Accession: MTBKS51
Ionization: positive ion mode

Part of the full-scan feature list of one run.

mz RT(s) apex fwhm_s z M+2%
592.045 919 3.9e1 5 - -
338.329 919 3.6e1 7 - -
409.335 919 3.6e1 5 - -
484.462 920 1.4e2 7 - -
544.464 920 1.2e2 22 - -
483.454 920 8.9e1 6 - -
545.464 920 7.8e1 4 - -
605.555 920 7.0e1 11 - -
630.563 920 6.6e1 3 - -
523.111 920 6.0e1 7 - -
357.250 920 5.7e1 5 - -
425.363 920 4.9e1 8 - -
256.914 920 4.4e1 6 - -
528.523 920 3.5e1 4 - -
619.433 920 3.3e1 4 - -
490.419 920 9.9e1 16 - -
493.438 920 9.8e1 8 - -
479.418 920 8.3e1 23 - -
101.507 920 6.1e1 34 - -
674.608 920 5.8e1 4 - -
603.547 920 5.7e1 4 - -
463.378 920 5.6e1 8 - -
500.494 920 5.2e1 12 - -
434.353 920 4.9e1 8 - -
501.392 920 4.8e1 10 - -
186.978 921 1.4e2 56 - -
144.981 921 1.1e2 5 - -
498.384 921 8.9e1 5 - -
145.955 921 8.0e1 25 - -
565.522 921 7.7e1 3 - -
545.454 921 7.0e1 5 - -
467.413 921 6.8e1 3 - -
577.527 921 6.7e1 7 - -
451.380 921 5.2e1 4 - -
592.244 921 5.1e1 5 - -
459.335 921 4.9e1 3 - -
676.636 921 4.8e1 7 - -
486.378 921 4.6e1 4 - -
455.426 921 4.6e1 6 - -
678.644 921 4.0e1 6 - -
172.983 921 3.3e1 9 - -
470.453 921 1.3e2 35 1 -
620.577 921 9.5e1 6 - -
505.434 921 8.6e1 30 - -
142.990 921 8.2e1 31 - -
554.433 921 7.7e1 10 - -
517.433 921 6.6e1 10 - -
555.444 921 5.9e1 8 - -
443.316 921 5.4e1 7 - -
527.516 921 4.6e1 4 - -
158.962 921 3.6e1 5 - -
594.572 922 1.1e2 13 - -
540.430 922 8.6e1 6 - -
501.379 922 5.5e1 7 - -
670.574 922 5.4e1 5 - -
619.565 922 5.2e1 5 - -
449.369 922 4.4e1 8 - -
428.398 922 4.2e1 4 - -
302.891 922 3.8e1 27 - -
284.905 922 1.1e2 30 - -
540.519 922 1.0e2 3 - -
658.480 922 9.2e1 10 1 -
529.418 922 7.8e1 3 - -
465.390 922 7.3e1 5 - -
633.576 922 5.8e1 3 - -
449.359 922 5.3e1 8 - -
660.623 922 4.7e1 4 - -
664.648 922 4.3e1 7 - -
575.400 922 4.0e1 4 - -
383.206 922 3.4e1 5 - -
549.495 923 1.1e2 19 - -
481.434 923 9.3e1 16 - -
575.515 923 6.9e1 5 - -
607.556 923 6.5e1 5 - -
488.404 923 6.3e1 13 - -
527.405 923 5.4e1 4 - -
635.601 923 5.2e1 16 - -
397.335 923 5.0e1 8 - -
644.455 923 3.5e1 5 - -
526.512 923 1.2e2 16 - -
600.492 923 1.2e2 5 - -
602.532 923 1.0e2 7 - -
746.534 923 6.9e1 9 - -
141.956 923 6.3e1 11 - -
450.393 923 5.5e1 4 - -
354.278 923 3.8e1 8 - -
707.466 923 3.4e1 5 - -
493.431 924 9.7e1 9 - -
531.442 924 7.7e1 4 - -
423.339 924 7.5e1 4 - -
638.622 924 6.0e1 5 - -
515.409 924 5.6e1 11 - -
616.439 924 4.8e1 9 - -
270.272 924 4.3e1 20 - -
241.883 924 3.3e1 5 - -
410.341 924 1.0e2 4 - -
517.424 924 7.2e1 10 - -
357.255 924 6.4e1 7 - -
379.290 924 5.8e1 3 - -
101.009 924 5.5e1 34 - -
